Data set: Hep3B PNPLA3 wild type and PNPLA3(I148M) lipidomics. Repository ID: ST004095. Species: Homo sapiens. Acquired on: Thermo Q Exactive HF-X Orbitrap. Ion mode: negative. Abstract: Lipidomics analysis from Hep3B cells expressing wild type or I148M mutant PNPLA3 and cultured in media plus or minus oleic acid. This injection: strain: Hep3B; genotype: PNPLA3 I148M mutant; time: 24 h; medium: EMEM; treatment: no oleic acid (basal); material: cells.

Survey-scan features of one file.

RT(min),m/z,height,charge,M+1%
24.06,597.546,5.9e4,-,-
24.06,296.893,5.5e4,-,-
24.06,369.337,5.3e4,-,-
24.07,717.611,4.4e4,-,-
24.07,711.654,4.1e4,-,-
24.09,1011.871,1.3e5,-,-
24.09,383.353,6.5e4,-,-
24.10,541.485,1.0e5,-,-
24.12,556.502,1.6e5,-,-
24.12,277.144,4.6e4,-,-
24.15,794.633,1.5e5,-,-
24.15,812.585,6.0e4,-,-
24.15,1007.897,5.5e4,-,-
24.16,1029.872,9.7e4,-,-
24.16,720.590,7.9e4,-,-
24.16,840.621,7.0e4,-,-
24.18,1079.858,4.1e4,-,-
24.19,795.634,4.7e4,-,-
24.21,695.656,9.8e4,-,-
24.21,214.490,7.5e4,-,-
24.29,213.910,6.2e4,-,-
24.30,485.420,1.3e5,1,38
24.30,457.388,7.9e4,-,-
24.30,640.595,7.0e4,-,-
24.30,571.476,5.7e4,-,-
24.30,696.658,5.2e4,-,-
24.32,513.452,1.2e5,-,-
24.32,757.646,8.6e4,-,-
24.32,249.031,6.0e4,-,-
24.33,747.617,3.3e5,-,-
24.33,583.531,2.8e5,-,-
24.33,743.595,2.0e5,-,-
24.33,723.626,4.3e4,-,-
24.33,497.439,4.1e4,-,-
24.35,714.624,1.0e5,-,-
24.35,1012.874,8.1e4,-,-
24.35,216.981,6.2e4,-,-
24.35,625.578,4.3e4,-,-
24.35,329.233,4.3e4,-,-
24.35,699.601,4.1e4,-,-
24.36,758.650,6.0e4,-,-
24.36,248.888,5.7e4,-,-
24.36,659.453,4.0e4,-,-
24.38,248.972,3.0e5,-,-
24.38,473.282,4.9e4,-,-
24.39,528.470,1.9e5,-,-
24.39,249.034,5.5e4,-,-
24.39,743.632,4.4e4,-,-
24.41,265.148,4.2e4,-,-
24.42,312.172,4.2e4,-,-
24.43,735.582,3.0e5,-,-
24.45,249.030,4.6e4,-,-
24.46,639.594,1.4e5,-,-
24.46,719.587,1.2e5,-,-
24.46,677.544,6.1e4,-,-
24.46,1044.856,3.9e4,-,-
24.49,815.604,1.6e5,-,-
24.49,811.582,1.0e5,-,-
24.51,214.494,4.2e4,-,-
24.53,798.606,3.8e5,-,-
24.57,1095.853,1.3e5,-,-
24.57,727.648,8.8e4,-,-
24.57,845.597,6.7e4,-,-
24.57,1017.837,5.9e4,-,-
24.58,657.474,8.7e4,-,-
24.60,778.637,5.8e4,-,-
24.60,1142.846,4.2e4,-,-
24.61,857.572,3.9e4,-,-
24.63,769.570,1.5e5,-,-
24.66,1096.856,9.4e4,-,-
24.69,799.609,1.2e5,-,-
24.69,748.619,8.4e4,-,-
24.70,407.169,4.0e4,-,-
24.72,611.562,2.0e5,-,-
24.72,861.592,1.1e5,1,32
24.73,713.537,4.8e4,1,52
24.75,667.625,1.0e5,-,-
24.75,696.658,4.9e4,-,-
24.76,569.515,7.3e4,-,-
24.81,629.443,7.0e4,-,-
24.81,816.607,4.7e4,-,-
24.84,612.565,9.0e4,-,-
24.85,770.574,7.5e4,-,-
24.85,721.586,5.6e4,-,-
24.85,823.623,4.5e4,-,-
24.85,686.509,4.3e4,-,-
24.87,738.583,6.1e4,-,-
24.88,763.604,1.2e5,-,-
24.88,841.627,4.7e4,-,-
24.91,793.629,2.9e5,-,-
24.91,737.580,1.3e5,-,-
24.93,777.634,1.2e5,-,-
24.93,214.493,5.9e4,-,-
24.94,685.506,5.5e4,-,-
24.97,860.590,2.8e5,-,-
24.97,762.601,2.4e5,-,-
24.97,839.619,1.1e5,-,-
25.00,843.592,2.7e5,1,57
25.00,1141.843,5.5e4,1,81
25.00,815.562,4.2e4,1,68
25.02,236.930,3.2e5,-,-
25.02,204.940,2.5e5,-,-
25.02,230.931,1.8e5,-,-
25.02,202.939,1.6e5,-,-
25.02,232.930,1.3e5,1,17
25.02,206.942,1.2e5,-,-
25.02,201.940,5.2e4,-,-
25.02,640.912,4.9e4,-,-
25.03,656.885,3.0e5,1,11
25.03,233.930,2.7e5,1,6
25.03,220.877,2.6e5,-,-
25.03,234.929,2.1e5,-,-
25.03,724.873,1.9e5,-,-
25.03,238.932,1.8e5,-,-
25.03,792.860,1.1e5,-,-
25.03,740.847,1.1e5,-,-
25.03,203.940,8.7e4,-,-
25.03,371.901,7.8e4,-,-
25.03,860.849,7.7e4,-,-
25.03,808.835,7.0e4,-,-
25.03,274.088,5.5e4,-,-
25.03,506.982,4.1e4,-,-
25.03,928.835,4.0e4,-,-
25.05,400.909,3.7e5,-,-
25.05,446.905,2.9e5,1,9
25.05,468.896,2.7e5,-,-
25.05,536.884,2.5e5,-,-
25.05,514.892,2.4e5,1,10
25.05,604.872,2.0e5,-,-
25.05,582.880,1.9e5,-,-
25.05,672.859,1.7e5,-,-
25.05,498.916,1.6e5,1,20
25.05,566.903,1.3e5,1,17
25.05,288.140,1.2e5,-,-
25.05,650.867,1.2e5,-,-
25.05,634.891,9.4e4,-,-
25.05,718.855,9.1e4,-,-
25.05,435.894,8.8e4,-,-
25.05,598.854,7.1e4,-,-
25.05,702.878,6.3e4,-,-
25.05,439.888,5.9e4,-,-
25.05,348.896,5.7e4,-,-
25.05,552.859,5.4e4,-,-
25.05,786.843,5.1e4,-,-
25.05,620.845,4.9e4,-,-
25.05,507.876,4.1e4,-,-
25.05,624.867,4.1e4,-,-
25.05,416.883,4.1e4,-,-
25.05,556.879,4.1e4,-,-
25.05,254.917,3.9e4,-,-
25.06,202.928,3.8e5,-,-
25.06,430.928,2.6e5,1,19
25.06,367.906,1.6e5,1,13
25.06,394.892,9.4e4,-,-
25.06,424.911,8.0e4,-,-
25.06,462.879,7.5e4,-,-
25.06,492.898,7.4e4,-,-
25.06,396.891,7.3e4,-,-
25.06,404.929,6.7e4,-,-
25.06,336.942,6.7e4,-,-
25.06,530.867,6.4e4,-,-
25.06,326.905,6.3e4,-,-
25.06,560.885,5.7e4,-,-
25.06,258.917,5.3e4,-,-
25.06,666.842,5.2e4,-,-
25.06,472.916,5.1e4,-,-
25.06,268.954,4.5e4,-,-
25.06,628.873,4.3e4,-,-
25.06,734.831,4.1e4,-,-
25.06,692.854,4.1e4,-,-
25.06,229.090,3.9e4,-,-
25.08,288.936,2.9e5,1,15
25.08,272.959,1.3e5,1,27
25.08,356.924,1.1e5,1,23
25.08,362.875,1.1e5,1,23
25.08,260.916,1.0e5,-,-
25.08,328.903,8.4e4,-,-
25.08,303.913,8.2e4,-,-
25.08,340.946,4.6e4,-,-
25.08,408.934,4.3e4,-,-
25.09,219.878,2.5e5,-,-
25.09,216.879,2.3e5,-,-
25.09,221.878,1.5e5,-,-
25.09,224.880,1.5e5,-,-
25.09,218.878,1.4e5,-,-
25.09,352.854,9.7e4,-,-
25.09,390.871,8.0e4,-,-
25.09,229.937,5.8e4,-,-
25.09,245.983,4.3e4,-,-
25.09,557.833,4.0e4,-,-
25.14,508.876,4.2e4,-,-
25.16,372.901,1.1e5,1,8
25.16,440.889,6.4e4,-,-
25.16,673.481,4.5e4,1,46
25.17,203.060,2.1e5,-,-
25.17,348.859,7.6e4,-,-
25.17,217.112,6.3e4,-,-
25.17,539.787,5.3e4,-,-
25.17,225.897,3.9e4,-,-
25.19,804.576,1.2e5,-,-
